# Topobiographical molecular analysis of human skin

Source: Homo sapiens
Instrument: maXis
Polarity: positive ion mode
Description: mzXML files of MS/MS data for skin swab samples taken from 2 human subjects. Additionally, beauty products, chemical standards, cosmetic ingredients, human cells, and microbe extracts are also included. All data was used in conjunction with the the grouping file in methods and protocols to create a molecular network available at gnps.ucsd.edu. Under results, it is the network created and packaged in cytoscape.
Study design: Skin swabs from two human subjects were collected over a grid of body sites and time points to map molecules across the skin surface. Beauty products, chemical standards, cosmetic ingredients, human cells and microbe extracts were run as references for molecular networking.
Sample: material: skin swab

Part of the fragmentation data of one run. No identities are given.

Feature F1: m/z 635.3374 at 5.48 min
135.117:20 319.184:16 319.222:23 337.104:100 338.111:40 365.134:80 631.382:21 633.313:16 633.357:31 635.339:71

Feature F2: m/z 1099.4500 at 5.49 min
133.066:19 417.239:22 477.266:15 499.249:14 679.304:19 740.328:14 799.347:18 859.376:15 979.415:14 1099.456:100

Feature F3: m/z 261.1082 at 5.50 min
137.037:6 143.104:9 154.994:6 207.137:11 220.098:6 243.208:11 249.001:7 259.093:8 259.279:10 261.109:100

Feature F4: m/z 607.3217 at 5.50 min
245.122:16 261.107:14 293.205:13 337.103:100 338.106:25 366.136:19 569.320:17 589.389:15 605.317:23 605.410:11

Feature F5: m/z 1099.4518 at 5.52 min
181.100:13 477.251:16 679.307:14 739.330:10 800.353:11 859.377:13 919.394:17 1019.470:10 1095.495:10 1099.457:100

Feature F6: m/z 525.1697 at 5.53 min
117.070:4 143.103:5 207.102:4 281.207:6 295.193:6 360.275:10 361.279:6 414.725:5 511.317:8 525.174:100

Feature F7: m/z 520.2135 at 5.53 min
105.032:51 106.036:19 117.091:13 119.085:15 149.059:100 163.075:26 193.086:33 293.101:36 337.121:28 517.277:13

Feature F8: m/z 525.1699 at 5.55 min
186.075:7 198.146:10 369.222:7 455.333:7 463.337:7 522.283:9 522.766:8 523.240:9 523.365:11 525.172:100

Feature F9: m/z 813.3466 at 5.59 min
129.069:11 141.071:11 145.101:13 157.102:9 196.127:10 251.181:21 311.155:11 453.219:11 811.416:11 813.354:100

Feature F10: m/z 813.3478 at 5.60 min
109.065:6 155.084:6 171.116:6 251.178:10 337.105:5 453.222:12 469.249:8 623.328:6 809.392:7 813.351:100

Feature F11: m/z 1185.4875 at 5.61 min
885.387:17 945.412:22 946.420:13 1005.432:34 1006.438:20 1065.457:25 1066.448:15 1125.478:14 1181.547:14 1185.495:100

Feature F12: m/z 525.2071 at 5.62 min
164.076:4 235.096:3 337.081:3 349.225:3 359.262:4 491.365:4 507.367:4 509.337:3 523.332:4 525.209:100

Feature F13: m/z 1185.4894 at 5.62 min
825.367:14 826.371:14 885.383:22 945.403:15 1005.429:23 1065.453:23 1066.459:14 1125.467:12 1181.538:12 1185.490:100

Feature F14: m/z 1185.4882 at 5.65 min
645.303:12 885.390:13 886.389:16 945.406:21 1005.428:23 1066.455:12 1125.462:12 1126.463:11 1181.548:13 1185.497:100

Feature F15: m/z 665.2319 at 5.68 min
337.101:42 338.108:14 351.120:100 352.123:17 353.119:15 365.137:18 376.194:6 439.273:9 662.344:7 663.366:8

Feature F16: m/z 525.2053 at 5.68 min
105.038:8 215.976:10 291.195:8 349.208:9 351.206:9 365.132:15 393.690:9 462.165:9 489.341:11 525.207:100

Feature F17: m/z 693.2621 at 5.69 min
160.988:10 236.210:10 241.013:9 351.119:100 352.126:29 365.134:99 366.151:23 657.376:11 661.390:10 691.379:11

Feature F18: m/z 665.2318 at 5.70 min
151.108:5 320.684:5 337.103:76 337.236:4 338.106:13 339.118:4 351.119:100 352.123:27 365.127:4

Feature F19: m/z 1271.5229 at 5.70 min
181.100:12 1032.459:16 1091.466:32 1092.447:13 1151.495:28 1152.492:20 1211.516:23 1212.511:17 1267.555:16 1271.528:100

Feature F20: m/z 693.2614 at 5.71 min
263.154:7 337.104:7 351.119:65 352.122:22 353.117:9 365.133:100 366.136:28 381.110:7 689.395:7 691.363:10

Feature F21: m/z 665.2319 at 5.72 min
337.104:74 338.108:14 339.113:12 351.119:100 352.118:22 403.246:6 646.416:6 662.377:8 663.360:6 663.423:6

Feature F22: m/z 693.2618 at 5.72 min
139.072:17 179.109:17 295.165:17 337.105:14 345.207:17 351.121:80 352.122:16 365.134:100 366.136:36 379.236:24

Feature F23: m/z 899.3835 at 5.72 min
107.087:7 129.068:8 131.082:8 195.117:7 207.115:11 337.213:13 533.246:7 599.279:10 849.855:8 899.391:100

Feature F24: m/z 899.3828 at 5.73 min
193.098:9 245.151:6 277.191:10 337.212:9 539.260:8 659.308:7 895.444:6 896.441:15 897.349:10 899.392:100

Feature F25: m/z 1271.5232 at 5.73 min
971.425:17 1032.458:17 1091.462:29 1092.472:25 1151.487:25 1152.494:22 1153.499:13 1211.514:18 1212.517:15 1271.535:100

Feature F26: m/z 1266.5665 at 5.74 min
105.070:26 155.084:31 409.241:26 469.270:27 649.330:26 1031.437:30 1091.464:53 1092.467:23 1211.510:48 1266.572:100

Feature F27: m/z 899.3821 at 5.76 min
134.102:8 195.116:8 221.131:8 277.197:14 337.213:13 659.313:8 849.353:8 849.855:8 850.357:9 899.386:100

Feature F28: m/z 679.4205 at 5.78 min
333.227:5 334.146:5 337.103:59 338.107:14 365.134:100 365.263:4 366.140:36 367.142:7 657.436:6 679.415:8

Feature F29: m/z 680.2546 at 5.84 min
133.102:8 337.103:73 338.107:10 339.108:6 365.135:100 366.139:26 367.146:9 605.235:5 677.400:6

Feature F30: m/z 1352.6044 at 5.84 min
555.311:44 1057.467:45 1117.460:51 1177.495:84 1237.520:75 1238.531:54 1297.544:77 1298.534:43 1298.579:43 1352.617:100

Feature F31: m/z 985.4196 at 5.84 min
119.087:8 133.101:10 169.104:7 219.111:7 505.254:10 671.454:10 672.454:8 685.319:8 805.355:7 985.423:100

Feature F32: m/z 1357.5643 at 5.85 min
1117.481:17 1177.511:15 1178.508:15 1237.528:17 1238.529:21 1297.546:45 1298.548:18 1353.619:13 1354.609:15 1357.569:100

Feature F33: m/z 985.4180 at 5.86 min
145.100:6 171.115:6 175.112:5 363.232:8 565.273:6 625.291:9 626.292:6 685.325:7 904.436:6 985.425:100

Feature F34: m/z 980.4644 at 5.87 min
117.068:32 119.086:53 128.061:36 133.100:31 233.125:41 423.250:29 671.445:34 903.417:100 977.537:34 980.463:92

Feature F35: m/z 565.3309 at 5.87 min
125.090:10 245.136:11 325.161:10 337.100:27 365.138:17 511.367:10 525.351:11 563.316:17 563.355:18 565.335:100

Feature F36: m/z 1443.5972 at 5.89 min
1263.528:23 1323.555:33 1324.576:25 1325.587:16 1383.581:59 1384.589:38 1385.592:19 1438.646:17 1440.661:18 1443.603:100

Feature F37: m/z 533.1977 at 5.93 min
105.033:21 163.076:12 362.127:100 363.129:11 364.125:5 399.107:7 503.137:28 504.142:8

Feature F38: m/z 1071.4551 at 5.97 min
129.070:10 329.231:9 389.245:13 699.450:8 711.335:9 771.349:9 831.380:13 951.424:8 1067.523:10 1071.462:100

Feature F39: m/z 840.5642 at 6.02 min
121.067:6 150.134:5 160.122:7 233.185:15 262.233:5 478.280:5 823.544:7 824.541:10 837.524:5 840.569:100

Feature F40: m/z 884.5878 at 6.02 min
121.066:11 149.101:10 233.190:20 243.185:11 541.297:11 575.352:10 867.541:12 867.577:20 868.596:11 884.592:100

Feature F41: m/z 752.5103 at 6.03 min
91.054:8 147.080:6 195.088:5 412.049:5 484.248:5 503.778:6 514.738:6 735.490:6 736.488:10 752.515:100

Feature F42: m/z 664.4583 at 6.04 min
105.034:18 147.079:11 149.102:11 163.075:14 357.204:13 365.135:65 366.141:15 647.435:35 648.439:13 664.463:100

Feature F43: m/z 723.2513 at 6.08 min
381.109:100 382.113:34 383.107:14

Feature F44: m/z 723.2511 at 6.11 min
381.109:100 382.112:29 383.109:12

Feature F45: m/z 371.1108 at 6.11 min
105.033:100 163.074:94 164.076:6 309.094:13 310.096:15 353.261:7 368.133:6 369.118:8 369.144:11 371.111:75

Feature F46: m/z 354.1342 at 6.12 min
105.032:33 139.074:10 151.078:8 163.077:13 278.209:9 293.118:9 294.119:9 295.231:10 310.285:9 354.137:100

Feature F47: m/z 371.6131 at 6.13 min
105.033:100 106.035:6 163.075:94 164.075:15 293.040:7 310.096:11 343.020:6 369.113:7 369.141:8 370.111:50

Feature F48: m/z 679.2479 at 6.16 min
337.104:30 338.108:9 365.136:100 366.138:21

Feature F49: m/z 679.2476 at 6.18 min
337.104:40 338.108:11 365.136:100 366.138:28 367.139:8

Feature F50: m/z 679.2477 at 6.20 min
337.104:50 338.107:9 365.136:100 366.139:27 367.144:6

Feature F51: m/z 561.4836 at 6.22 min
133.100:14 245.217:10 311.197:10 337.209:10 357.268:11 359.266:10 365.127:18 370.228:10 390.183:12 561.488:100

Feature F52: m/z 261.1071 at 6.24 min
99.048:8 133.052:6 167.107:7 217.077:7 222.114:6 225.147:10 239.137:7 246.234:7 246.270:6 261.110:100

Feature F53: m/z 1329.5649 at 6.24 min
121.100:15 707.371:15 1089.509:14 1149.503:31 1209.527:35 1210.539:24 1269.551:23 1270.541:30 1271.559:17 1329.570:100

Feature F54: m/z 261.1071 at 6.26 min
95.089:7 109.103:8 127.076:8 149.096:8 155.103:7 183.045:8 206.120:10 225.153:9 245.229:8 261.110:100

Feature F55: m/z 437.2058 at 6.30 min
217.056:7 222.986:7 235.061:6 253.078:6 261.041:7 279.052:11 297.062:26 307.137:24 316.146:8 437.208:100

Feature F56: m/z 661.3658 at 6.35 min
141.067:8 320.318:7 337.103:10 365.133:100 366.137:20 367.138:10 379.156:9 380.155:13 416.314:7 659.375:13

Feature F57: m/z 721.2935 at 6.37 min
99.069:7 163.076:7 177.096:7 365.135:100 366.140:29 379.150:62 380.156:24 382.106:7 683.421:8 719.471:8

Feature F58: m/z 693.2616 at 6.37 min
210.129:11 337.101:40 338.109:21 354.202:11 379.151:100 380.154:35 381.104:13 381.165:11 682.970:11 689.521:12

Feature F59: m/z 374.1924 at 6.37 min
105.032:13 105.070:9 119.048:30 149.059:21 150.059:12 163.075:62 164.078:9 177.090:100 178.094:17 353.198:10

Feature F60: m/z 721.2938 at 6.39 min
147.078:9 245.142:11 353.194:11 365.135:33 366.135:8 379.150:100 380.152:17 423.259:9 705.487:13 706.486:11

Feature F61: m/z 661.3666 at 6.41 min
98.986:9 131.085:7 177.116:9 184.070:9 319.220:8 365.134:100 366.140:31 379.145:7 652.955:8 658.510:14

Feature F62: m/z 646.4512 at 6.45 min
337.104:88 365.134:100 366.137:15 595.851:11 637.939:14 643.427:12 644.380:11 644.431:21 644.903:11 646.454:48

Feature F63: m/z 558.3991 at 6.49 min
133.086:15 261.108:25 333.181:11 527.867:12 549.891:22 552.361:12 552.861:11 556.352:21 556.387:13 558.404:100

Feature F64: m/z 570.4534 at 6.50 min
177.109:12 221.137:14 371.228:19 372.222:13 551.416:11 553.431:51 554.427:13 555.425:13 568.437:17 570.457:100

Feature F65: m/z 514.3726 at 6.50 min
102.065:14 133.083:12 233.076:10 497.348:11 505.864:65 506.365:28 506.860:10 508.338:21 512.323:10 514.376:100

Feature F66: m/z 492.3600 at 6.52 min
177.108:13 395.218:8 483.848:61 484.347:35 484.854:12 485.357:8 486.324:9 486.831:10 490.309:11 492.363:100

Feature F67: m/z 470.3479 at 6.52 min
133.085:16 265.159:13 362.216:22 370.737:24 461.836:97 462.335:49 464.314:58 464.817:25 468.303:23 470.350:100

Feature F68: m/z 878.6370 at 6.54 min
133.085:2 227.129:2 271.259:2 315.287:2 409.189:2 698.367:2 861.617:4 862.626:4 875.550:2 878.641:100

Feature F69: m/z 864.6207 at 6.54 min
117.088:6 219.120:6 324.230:5 475.819:5 847.596:18 848.600:10 849.591:6 861.628:11 862.611:7 864.628:100

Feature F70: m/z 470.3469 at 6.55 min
133.088:17 183.208:16 370.734:21 373.214:32 461.836:77 462.339:64 462.837:29 464.313:37 464.815:34 470.350:100

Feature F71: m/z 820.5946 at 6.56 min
177.111:9 221.136:5 257.183:4 257.246:5 803.573:11 804.582:5 816.498:4 817.580:11 818.597:11 820.602:100

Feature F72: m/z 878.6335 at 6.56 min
174.142:4 211.121:4 212.073:4 337.102:4 679.404:4 845.722:4 861.615:10 862.629:6 876.619:4 878.637:100

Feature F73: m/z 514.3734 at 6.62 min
133.038:34 177.047:16 417.086:18 483.679:24 505.684:100 506.184:65 506.683:17 508.159:53 508.654:25 512.231:50

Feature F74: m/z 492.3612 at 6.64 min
132.992:18 392.468:20 394.944:17 462.006:11 483.508:100 484.009:72 484.506:21 485.983:35 486.483:12 489.018:15

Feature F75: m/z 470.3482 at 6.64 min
176.986:24 372.947:26 451.041:53 452.045:21 461.511:97 462.010:59 462.509:26 463.985:39 464.487:27 468.056:100

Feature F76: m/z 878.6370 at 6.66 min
97.066:14 133.038:26 315.173:14 365.005:13 679.170:20 817.299:12 861.306:100 862.310:29 863.323:23 875.228:12

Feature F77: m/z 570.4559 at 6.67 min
133.085:13 177.112:8 183.209:7 221.137:6 271.262:5 371.226:20 372.229:5 553.429:55 554.433:17 570.456:100

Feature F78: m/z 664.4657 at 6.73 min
104.994:7 163.017:7 325.082:72 326.085:8 343.030:6 365.006:100 366.009:19 644.253:6 660.277:8 661.279:14

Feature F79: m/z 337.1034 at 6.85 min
105.042:2 141.093:3 167.138:3 195.955:2 204.004:2 214.157:3 277.212:3 292.059:2 335.239:3 337.103:100

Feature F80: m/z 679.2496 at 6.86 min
337.102:58 338.105:11 355.284:8 365.134:100 366.139:20 367.145:7

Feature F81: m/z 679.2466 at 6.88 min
337.104:60 338.108:9 365.135:100 366.139:28 676.404:4

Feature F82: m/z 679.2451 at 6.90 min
243.089:5 313.275:4 337.105:53 338.106:12 339.104:5 355.278:6 365.134:100 366.137:23 677.426:6 677.474:8

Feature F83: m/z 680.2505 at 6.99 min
337.104:75 338.104:14 339.106:5 365.135:100 366.139:24 367.139:6 661.444:4 669.941:4 677.950:14 678.455:12

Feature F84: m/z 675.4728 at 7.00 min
133.086:6 337.103:53 338.104:6 343.152:8 365.134:100 366.137:19 675.473:49

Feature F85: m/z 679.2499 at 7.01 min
188.101:4 337.102:51 338.106:14 365.134:100 366.140:33 669.429:4 675.474:7 676.467:5 677.437:6

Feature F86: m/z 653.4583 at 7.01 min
124.080:5 133.085:9 311.251:5 337.104:100 338.107:25 339.113:7 365.133:9 651.427:4 653.461:48

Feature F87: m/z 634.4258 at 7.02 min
133.084:30 197.223:14 337.103:12 622.934:23 631.238:26 631.449:100 631.947:80 632.235:14 632.446:34 634.427:85

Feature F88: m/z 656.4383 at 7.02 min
337.104:25 338.113:19 339.104:21 365.134:34 623.436:18 645.458:24 653.468:100 653.962:61 654.467:37 656.439:86

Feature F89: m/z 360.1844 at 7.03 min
105.033:34 163.075:100 164.076:15

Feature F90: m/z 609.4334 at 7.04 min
105.031:9 133.084:13 163.075:16 267.156:11 395.366:30 396.371:9 600.921:11 601.423:7 603.400:6 609.436:100

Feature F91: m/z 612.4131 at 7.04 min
337.099:27 395.364:31 396.368:13 600.919:22 601.926:16 603.394:17 609.433:100 609.939:71 610.436:57 612.414:59

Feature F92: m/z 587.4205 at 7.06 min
124.079:5 133.084:19 221.136:6 333.193:5 578.912:17 579.408:16 579.910:5 581.394:5 581.901:7 587.423:100

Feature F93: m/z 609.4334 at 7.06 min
102.068:18 133.086:25 163.075:40 221.120:21 267.156:19 365.130:15 395.362:36 600.924:18 601.425:16 609.436:100

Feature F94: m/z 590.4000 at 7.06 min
177.110:16 337.108:17 338.109:14 365.134:13 578.911:24 579.410:25 587.421:100 587.928:94 588.426:48 590.402:76

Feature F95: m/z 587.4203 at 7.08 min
556.900:10 559.372:18 578.912:11 579.414:9 579.911:10 581.378:8 581.889:10 584.006:8 584.329:8 587.425:100

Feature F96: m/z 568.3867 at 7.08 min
133.086:28 556.898:23 557.399:28 557.903:19 559.373:20 559.882:13 565.410:95 565.913:99 566.412:57 568.386:100

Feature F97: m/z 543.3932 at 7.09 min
124.079:7 133.085:7 177.111:7 317.711:4 534.882:34 535.384:27 535.883:8 537.362:9 537.863:5 543.396:100

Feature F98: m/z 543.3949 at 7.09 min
102.066:6 133.084:9 177.114:4 436.776:4 534.885:33 535.387:20 535.882:5 537.361:13 537.863:9 543.399:100

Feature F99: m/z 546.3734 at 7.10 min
337.103:12 534.880:24 535.387:26 535.884:13 537.368:23 537.862:14 543.397:73 543.898:100 544.401:40 546.376:77

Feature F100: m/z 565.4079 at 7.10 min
133.084:25 177.112:18 365.134:20 534.882:24 535.378:14 556.893:51 557.401:34 563.349:19 563.387:13 565.411:100

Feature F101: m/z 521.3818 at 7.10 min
117.091:5 133.086:16 177.111:10 295.695:7 512.869:71 513.373:46 513.877:9 515.351:15 515.846:11 521.383:100

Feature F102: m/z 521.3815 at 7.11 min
133.085:8 406.246:3 414.760:4 512.870:42 513.371:26 513.872:6 514.373:4 515.347:18 515.848:8 521.383:100

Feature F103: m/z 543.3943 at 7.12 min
177.116:9 254.144:10 337.098:16 377.207:8 512.866:16 513.380:10 513.876:12 534.882:28 535.385:20 543.394:100

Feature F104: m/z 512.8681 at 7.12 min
133.085:15 177.114:10 188.103:16 221.141:10 406.243:11 504.354:10 504.864:14 510.339:10 511.292:10 512.869:100

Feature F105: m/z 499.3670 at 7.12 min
133.084:8 177.111:6 384.236:6 392.747:12 490.855:80 491.357:45 491.857:17 493.333:32 493.836:16 499.370:100

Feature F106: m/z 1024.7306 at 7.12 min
115.052:9 171.021:9 193.127:10 197.137:10 237.084:9 378.042:12 488.974:10 685.095:10 1021.587:10 1024.737:100

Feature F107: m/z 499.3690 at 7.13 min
133.085:14 384.233:6 392.748:5 395.227:4 490.858:74 491.360:39 491.861:14 493.336:26 493.836:15 499.370:100

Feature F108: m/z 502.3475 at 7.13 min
133.086:19 490.857:88 491.360:68 491.857:28 493.337:64 493.836:43 499.369:100 499.872:89 500.374:31 502.348:75

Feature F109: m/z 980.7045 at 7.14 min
107.086:4 133.033:4 209.078:3 365.125:4 386.430:3 409.285:5 411.315:4 878.886:3 963.671:5 980.711:100

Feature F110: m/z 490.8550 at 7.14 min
133.085:24 221.141:15 243.152:17 285.278:24 286.284:15 384.231:23 384.734:17 482.339:19 482.846:19 490.857:100

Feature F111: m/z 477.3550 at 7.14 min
102.066:11 133.085:24 177.113:11 373.212:13 468.844:100 469.346:68 469.844:19 471.321:49 471.820:21 477.358:86

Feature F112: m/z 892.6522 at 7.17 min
133.084:2 177.113:2 221.137:1 329.301:1 354.215:1 831.622:1 875.630:5 876.633:2 877.630:1 892.656:100

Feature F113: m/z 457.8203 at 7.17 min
133.085:26 351.199:17 446.833:94 447.332:54 447.833:30 449.309:100 449.809:65 455.343:42 455.845:38 457.823:89

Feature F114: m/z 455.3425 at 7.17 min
133.086:13 340.209:16 348.717:11 351.201:13 446.831:100 447.332:53 447.831:15 449.309:52 449.811:22 455.344:59

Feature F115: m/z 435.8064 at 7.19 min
221.139:18 318.196:27 329.182:22 424.819:41 425.318:35 425.818:19 427.295:100 427.798:46 428.298:28 435.806:48

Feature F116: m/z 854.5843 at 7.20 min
143.081:4 186.051:4 203.142:5 731.800:4 833.615:7 850.635:22 851.639:15 852.568:4 852.653:5 854.589:100

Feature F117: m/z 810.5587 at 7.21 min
307.267:3 337.109:4 353.273:3 493.319:2 790.569:3 797.409:2 806.611:12 807.613:7 808.611:3 810.565:100

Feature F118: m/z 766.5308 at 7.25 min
111.078:27 121.107:27 149.065:34 149.135:27 251.082:26 337.103:39 444.799:39 645.142:26 764.530:29 766.531:100
